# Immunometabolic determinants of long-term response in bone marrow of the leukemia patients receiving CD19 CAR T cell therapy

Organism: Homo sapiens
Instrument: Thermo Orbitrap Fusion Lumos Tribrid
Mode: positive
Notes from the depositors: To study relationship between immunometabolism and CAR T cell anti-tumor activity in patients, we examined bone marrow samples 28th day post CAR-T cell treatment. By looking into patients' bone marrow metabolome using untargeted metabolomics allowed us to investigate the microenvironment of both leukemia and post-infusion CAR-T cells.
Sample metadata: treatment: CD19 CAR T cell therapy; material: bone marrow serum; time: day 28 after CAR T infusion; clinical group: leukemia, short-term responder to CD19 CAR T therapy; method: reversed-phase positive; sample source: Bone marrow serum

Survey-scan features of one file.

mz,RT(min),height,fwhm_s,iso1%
590.4041,9.86,8.7e5,6,-
472.8283,9.86,8.3e5,8,-
661.1255,9.86,7.3e5,11,54
470.3506,9.87,5.8e6,8,55
204.1383,9.87,4.8e6,2,-
922.6664,9.87,3.8e6,6,48
235.1694,9.87,3.5e6,3,-
967.6963,9.87,1.4e6,7,-
283.0788,9.87,1.2e6,5,-
112.5195,9.87,1.1e6,9,-
821.5690,9.87,1.0e6,5,93
239.1643,9.87,8.9e5,2,-
737.5027,9.87,8.5e5,6,-
533.3745,9.87,7.2e5,7,-
335.2794,9.88,1.1e6,5,-
249.1849,9.88,9.3e5,3,-
337.2739,9.89,4.5e6,3,19
268.1092,9.89,4.3e6,3,30
267.6100,9.89,3.3e6,3,-
178.2883,9.89,2.8e6,4,-
535.2112,9.89,2.2e6,3,46
508.3760,9.89,2.2e6,12,-
799.5572,9.89,2.1e6,7,-
460.2828,9.89,2.0e6,3,-
461.8375,9.89,1.9e6,7,17
500.2749,9.89,1.8e6,2,-
534.2126,9.89,1.5e6,2,-
617.0988,9.89,1.3e6,7,-
567.8886,9.89,1.2e6,7,-
684.9618,9.89,1.1e6,6,67
474.1582,9.89,1.0e6,3,-
110.0200,9.89,9.3e5,51,-
473.1596,9.89,7.3e5,2,-
395.2771,9.89,7.0e5,3,-
542.4264,9.90,2.0e6,6,35
673.9708,9.90,1.3e6,6,91
548.3841,9.90,1.2e6,6,-
748.8514,9.90,7.2e5,6,-
556.8976,9.90,2.2e6,7,65
602.7578,9.90,1.5e6,8,69
141.9586,9.90,8.3e5,74,-
447.3472,9.90,7.3e5,4,-
116.9619,9.91,5.2e6,6,-
448.3377,9.91,3.1e6,7,14
777.5437,9.91,2.5e6,7,110
651.9579,9.91,1.3e6,8,76
471.3534,9.91,1.1e6,8,-
474.3062,9.91,7.7e5,4,-
878.6404,9.92,4.6e6,8,59
124.0868,9.92,1.4e6,4,-
524.7088,9.92,1.2e6,7,-
630.4467,9.92,1.1e6,8,-
680.8066,9.92,8.5e5,6,-
440.3259,9.92,6.9e5,5,-
688.5205,9.94,5.1e6,6,40
545.8756,9.94,1.3e6,7,50
662.9491,9.94,1.1e6,7,104
510.0335,9.94,9.5e5,5,-
641.4372,9.94,9.3e5,6,-
1068.7606,9.94,8.6e5,8,73
518.6990,9.94,8.2e5,6,-
755.5319,9.95,3.7e6,10,93
534.8846,9.95,2.2e6,7,30
587.7479,9.95,1.9e6,7,73
439.8243,9.95,1.4e6,5,-
448.8393,9.95,1.3e6,8,-
850.5901,9.95,9.7e5,7,99
665.7967,9.95,9.4e5,11,95
525.0433,9.95,7.8e5,4,-
639.9626,9.95,6.9e5,8,-
528.3086,9.96,4.9e6,2,25
636.7804,9.96,1.1e6,8,-
629.9448,9.97,1.8e6,4,-
734.5203,9.97,1.7e6,9,-
675.5434,9.98,2.2e6,69,-
512.8715,9.98,2.0e6,8,69
117.9595,9.98,1.9e6,81,-
416.2645,9.98,1.8e6,3,-
573.0725,9.98,1.7e6,9,86
535.3858,9.98,1.2e6,8,-
1024.7348,9.98,1.2e6,8,-
640.9360,9.98,1.1e6,7,-
498.4001,9.98,9.6e5,3,-
444.2957,9.98,9.3e5,3,-
651.1212,9.98,8.8e5,15,115
399.2375,9.98,8.4e5,4,-
421.2198,9.98,7.2e5,4,-
124.0869,9.99,3.3e6,7,-
275.6255,9.99,1.8e6,4,-
828.5788,9.99,1.6e6,6,61
618.9227,9.99,1.2e6,6,30
703.4926,9.99,8.7e5,5,-
753.5225,9.99,7.7e5,8,-
725.0045,9.99,7.6e5,4,108
417.8113,9.99,7.5e5,3,-
735.9945,9.99,7.0e5,3,126
733.5182,10.00,5.1e6,8,73
276.1248,10.00,2.0e6,5,34
357.3000,10.00,1.2e6,3,-
694.4783,10.00,1.1e6,9,-
516.3061,10.00,9.4e5,3,-
339.2893,10.00,8.6e5,2,-
504.3577,10.00,8.3e5,6,-
404.2645,10.00,7.0e5,25,-
558.3976,10.01,1.7e6,8,135
735.0227,10.01,8.4e5,8,-
621.4317,10.01,7.8e5,7,-
644.4943,10.02,3.1e6,6,38
178.2877,10.02,2.4e6,3,-
303.2321,10.02,2.2e6,2,-
621.7707,10.02,1.6e6,7,-
607.9321,10.02,1.4e6,8,79
713.0091,10.02,9.3e5,5,-
617.9493,10.02,8.3e5,7,-
619.4237,10.02,8.1e5,9,-
700.1537,10.02,7.4e5,11,-
685.4769,10.03,9.0e5,3,-
713.9830,10.03,7.2e5,6,-
807.0663,10.03,1.7e6,10,-
523.8623,10.03,1.3e6,7,-
500.3748,10.03,1.1e6,6,-
499.3717,10.04,5.3e6,7,64
512.2854,10.04,2.5e6,3,-
395.2064,10.04,2.5e6,3,-
489.2096,10.04,1.5e6,2,-
636.4455,10.04,1.3e6,9,-
622.1051,10.04,1.2e6,7,74
312.6337,10.04,9.5e5,4,-
702.9920,10.04,9.4e5,7,-
491.3596,10.04,9.3e5,6,-
680.9793,10.04,8.7e5,7,106
831.5718,10.04,7.7e5,3,-
693.4761,10.04,7.1e5,12,-
399.2508,10.05,5.8e6,3,18
144.9568,10.05,4.6e6,28,-
980.7085,10.05,1.9e6,7,55
564.4070,10.05,1.1e6,6,-
670.8029,10.05,9.0e5,6,-
691.9693,10.05,8.2e5,7,113
714.4900,10.05,7.4e5,11,-
790.5883,10.06,5.5e6,7,43
396.3321,10.06,2.7e6,2,-
247.2269,10.06,2.2e6,2,-
379.3057,10.06,1.1e6,3,-
596.9097,10.06,1.0e6,7,-
672.4644,10.06,8.4e5,7,-
151.0965,10.07,3.2e6,3,-
785.0533,10.07,2.1e6,7,52
490.8584,10.07,1.7e6,6,-
195.1021,10.07,1.7e6,3,-
207.0175,10.07,1.6e6,83,-
543.7217,10.07,1.6e6,7,89
194.6032,10.07,1.5e6,2,-
195.1227,10.07,1.5e6,9,-
585.9188,10.07,1.3e6,8,95
529.0461,10.07,1.1e6,9,74
417.3369,10.07,8.5e5,4,-
501.8495,10.07,7.3e5,10,58
656.1273,10.07,7.1e5,11,-
477.3583,10.08,3.5e6,8,48
355.2843,10.08,1.6e6,3,-
607.0949,10.08,1.2e6,10,121
101.0099,10.08,8.0e5,20,-
650.4505,10.08,6.9e5,5,-
115.9640,10.09,4.9e6,57,-
158.9860,10.09,1.2e6,74,-
670.4647,10.09,1.2e6,12,-
784.5470,10.09,1.2e6,5,-
776.2322,10.09,1.0e6,23,64
762.5386,10.10,3.7e6,7,69
156.9906,10.10,2.8e6,84,-
936.6821,10.10,2.3e6,8,43
380.1679,10.10,1.9e6,3,24
350.1573,10.10,1.6e6,3,-
563.9051,10.10,1.5e6,6,-
577.7442,10.10,1.4e6,8,-
592.4197,10.10,1.3e6,10,98
600.4683,10.10,1.3e6,6,45
362.1574,10.10,1.1e6,3,-
468.8452,10.10,1.1e6,7,65
655.7931,10.10,1.1e6,7,-
574.8963,10.10,9.1e5,8,73
253.1045,10.10,7.0e5,4,-
746.5624,10.11,3.2e6,7,53
637.4526,10.11,1.0e6,5,-
269.2478,10.11,8.8e5,4,-
429.3728,10.11,8.6e5,15,-
289.6320,10.11,7.6e5,3,-
178.2874,10.12,2.6e6,2,-
541.8925,10.12,1.4e6,8,-
658.9659,10.12,1.0e6,8,81
669.9565,10.12,9.4e5,7,-
542.3220,10.12,7.6e5,5,-
368.4249,10.13,1.2e6,2,-
552.8831,10.13,8.8e5,6,-
857.5961,10.13,7.5e5,9,119
528.3087,10.14,2.8e6,3,29
149.0233,10.14,2.0e6,4,-
668.4819,10.14,2.0e6,8,-
279.1590,10.14,1.7e6,3,-
734.1768,10.14,8.8e5,7,-
446.8324,10.14,8.4e5,4,-
704.8254,10.14,7.7e5,7,-
742.5369,10.14,7.3e5,11,-
740.5259,10.15,4.1e6,7,88
572.7997,10.15,1.9e6,3,67
563.0687,10.15,1.8e6,4,84
455.3455,10.15,1.4e6,6,57
578.0787,10.15,1.4e6,8,79
292.1274,10.15,9.9e5,3,-
647.9437,10.15,9.8e5,6,66
352.0952,10.15,8.7e5,4,-
1087.6711,10.15,8.7e5,3,-
691.9136,10.15,8.5e5,5,-
690.1493,10.15,7.8e5,9,-
641.1173,10.15,7.2e5,8,-
299.6334,10.15,7.0e5,3,-
892.6556,10.16,3.6e6,5,50
601.2582,10.16,3.0e6,4,38
566.3214,10.16,3.0e6,4,35
600.2598,10.16,1.7e6,4,-
572.2998,10.16,1.6e6,3,-
112.5195,10.16,1.3e6,7,-
352.5946,10.16,1.2e6,3,-
813.6843,10.16,1.0e6,53,-
1082.7771,10.16,8.8e5,4,51
124.0869,10.17,1.9e6,6,-
626.4395,10.17,9.7e5,6,156
526.3287,10.17,7.7e5,4,-
623.4527,10.18,5.2e6,7,30
615.4405,10.18,1.2e6,5,-
519.8793,10.18,1.1e6,8,-
636.9522,10.18,1.0e6,7,-
641.4521,10.18,9.6e5,7,-
835.5849,10.18,9.1e5,7,122
542.3935,10.18,8.5e5,9,-
327.2506,10.19,4.9e6,4,16
350.3265,10.19,4.5e6,5,23
178.2881,10.19,3.4e6,2,-
141.9935,10.19,2.0e6,26,-
349.2947,10.19,1.9e6,5,-
261.2424,10.19,1.1e6,5,-
813.5728,10.19,1.0e6,9,99
313.2740,10.19,9.9e5,4,-
276.1236,10.19,8.3e5,3,-
556.4414,10.19,7.6e5,3,-
371.2768,10.19,7.5e5,7,-
394.3527,10.19,7.3e5,13,-
528.3923,10.20,4.8e6,7,57
623.9544,10.20,4.1e6,7,39
718.5127,10.20,4.1e6,7,66
284.9110,10.20,1.4e6,84,-
276.6222,10.20,1.1e6,3,-
675.4736,10.20,1.0e6,4,-
748.5121,10.20,9.7e5,5,-
625.9303,10.20,9.6e5,4,-
480.3084,10.21,2.3e6,3,25
355.2842,10.21,2.2e6,2,-
702.5349,10.21,1.7e6,5,53
379.7427,10.21,1.5e6,45,-
395.2769,10.21,1.4e6,2,-
548.3936,10.21,1.0e6,7,111
339.2894,10.21,8.9e5,5,-
606.4264,10.21,7.4e5,7,-
614.9396,10.22,1.1e6,7,-
333.9142,10.22,9.1e5,15,-
208.0152,10.23,1.3e6,19,-
611.7668,10.23,1.0e6,7,97
101.0116,10.23,1.0e6,15,-
696.4998,10.24,4.6e6,7,65
848.6298,10.24,3.0e6,7,48
113.0167,10.24,2.4e6,41,-
112.5195,10.24,1.5e6,5,-
597.0913,10.24,1.3e6,7,69
690.4754,10.24,8.5e5,3,-
534.0526,10.24,8.3e5,6,-
675.1406,10.24,7.6e5,7,-
1038.7503,10.24,7.5e5,7,-
601.4397,10.25,4.7e6,8,73
661.1348,10.25,7.7e5,5,-
123.0804,10.26,3.0e6,10,-
506.3794,10.26,3.0e6,6,57
101.5087,10.26,2.6e6,43,-
762.5914,10.26,1.4e6,54,-
582.4152,10.26,1.1e6,7,-
592.9267,10.26,1.1e6,11,-
497.8660,10.26,9.4e5,8,-
580.4299,10.26,9.4e5,7,-
680.9169,10.26,9.2e5,7,-
560.8000,10.26,8.1e5,3,-
178.2878,10.27,4.1e6,3,-
791.5598,10.27,1.5e6,8,96
101.0110,10.27,9.5e5,6,-
665.9739,10.27,7.6e5,7,-
355.2843,10.28,2.3e6,3,-
340.0952,10.28,2.1e6,7,-
287.6336,10.28,1.8e6,6,-
395.2769,10.28,1.5e6,2,-
679.4726,10.28,1.0e6,7,-
473.3630,10.28,9.9e5,3,-
994.7244,10.28,9.6e5,7,-
664.4593,10.28,8.8e5,5,-
645.7896,10.28,8.1e5,8,115
351.3300,10.28,8.1e5,3,-
366.3213,10.29,1.7e6,4,-
697.5029,10.29,1.5e6,7,-
752.5201,10.29,8.9e5,20,-
807.9651,10.29,8.9e5,4,-
725.1884,10.29,7.8e5,6,-
693.4786,10.29,7.3e5,10,-
1068.6305,10.29,7.0e5,3,-
144.9568,10.30,5.3e6,15,-
807.5728,10.30,5.0e6,102,-
579.4266,10.30,4.3e6,7,72
482.3240,10.30,4.1e6,6,24
703.5738,10.30,3.9e6,77,-
674.4866,10.30,3.4e6,8,85
808.4655,10.30,2.3e6,4,91
769.5472,10.30,2.1e6,7,101
622.2651,10.30,2.0e6,3,27
340.5942,10.30,1.9e6,7,50
502.3298,10.30,1.9e6,6,33
577.7584,10.30,1.8e6,6,-
184.0734,10.30,1.5e6,12,-
290.6306,10.30,1.2e6,4,-
679.9143,10.30,1.2e6,8,95
758.5673,10.30,1.1e6,93,-
726.1869,10.30,1.0e6,6,-
785.5807,10.30,9.6e5,39,-
240.0998,10.30,9.1e5,7,-
114.0165,10.30,8.9e5,44,-
691.9134,10.30,8.9e5,8,50
570.9135,10.30,8.9e5,6,84
709.4960,10.30,8.3e5,5,-
339.5960,10.30,8.2e5,6,-
660.4636,10.30,8.2e5,10,80
681.4696,10.30,8.0e5,5,-
658.5100,10.30,7.6e5,3,-
640.4152,10.30,7.2e5,5,-
939.5777,10.30,7.2e5,2,-
613.2344,10.30,7.1e5,6,-
130.0842,10.30,7.1e5,6,-
804.6040,10.31,2.3e6,5,42
576.7593,10.31,2.0e6,4,-
950.6974,10.31,1.2e6,7,53
689.5588,10.31,7.5e5,46,-
679.4122,10.31,7.3e5,10,-
290.1336,10.32,2.1e6,6,-
582.7506,10.32,1.8e6,6,-
567.7408,10.32,1.1e6,6,102
646.4554,10.32,1.0e6,7,-
337.2737,10.32,7.8e5,7,-
772.5279,10.32,7.1e5,6,-
784.5762,10.33,3.9e6,63,-
115.9640,10.33,3.8e6,8,-
178.2903,10.33,2.7e6,6,-
747.5341,10.33,2.2e6,7,102
530.3243,10.33,1.8e6,3,-
744.5535,10.33,1.2e6,31,-
616.7735,10.33,1.1e6,3,-
631.1141,10.33,1.0e6,11,-
401.2640,10.33,8.3e5,10,-
1043.7025,10.33,7.5e5,6,-
484.3662,10.33,1.7e6,7,66
766.5300,10.33,1.1e6,7,-
652.4737,10.34,3.5e6,8,63
557.9151,10.34,1.9e6,6,45
550.8153,10.34,1.3e6,10,78
268.6178,10.34,1.2e6,4,-
528.7839,10.34,1.0e6,3,-
682.4724,10.34,6.9e5,7,-
570.3554,10.35,5.8e6,6,34
227.2007,10.35,3.0e6,3,-
725.5204,10.35,2.1e6,9,77
339.2893,10.35,1.9e6,7,-
269.1170,10.35,1.8e6,3,38
355.2459,10.35,1.3e6,3,-
350.2900,10.35,1.2e6,2,-
722.5030,10.35,1.2e6,5,-
537.2270,10.35,1.1e6,4,-
387.1415,10.35,8.7e5,3,-
690.4765,10.35,7.8e5,2,-
553.0653,10.35,7.8e5,5,-
694.4863,10.35,7.6e5,8,72
820.5820,10.35,7.0e5,5,130
255.0838,10.36,2.8e6,3,-
678.4763,10.36,1.1e6,3,53
665.4709,10.36,8.1e5,12,-
634.4517,10.37,1.2e6,3,-
798.5660,10.37,1.1e6,9,-
728.5019,10.37,9.8e5,12,-
726.5242,10.37,9.2e5,6,-
123.0804,10.38,3.5e6,11,-
112.5194,10.38,1.3e6,6,-
590.4267,10.38,1.1e6,4,-
392.2279,10.38,7.0e5,23,-
557.4134,10.39,3.0e6,8,-
178.2865,10.39,1.8e6,3,-
906.6718,10.39,1.1e6,7,55
102.5085,10.39,8.2e5,13,-
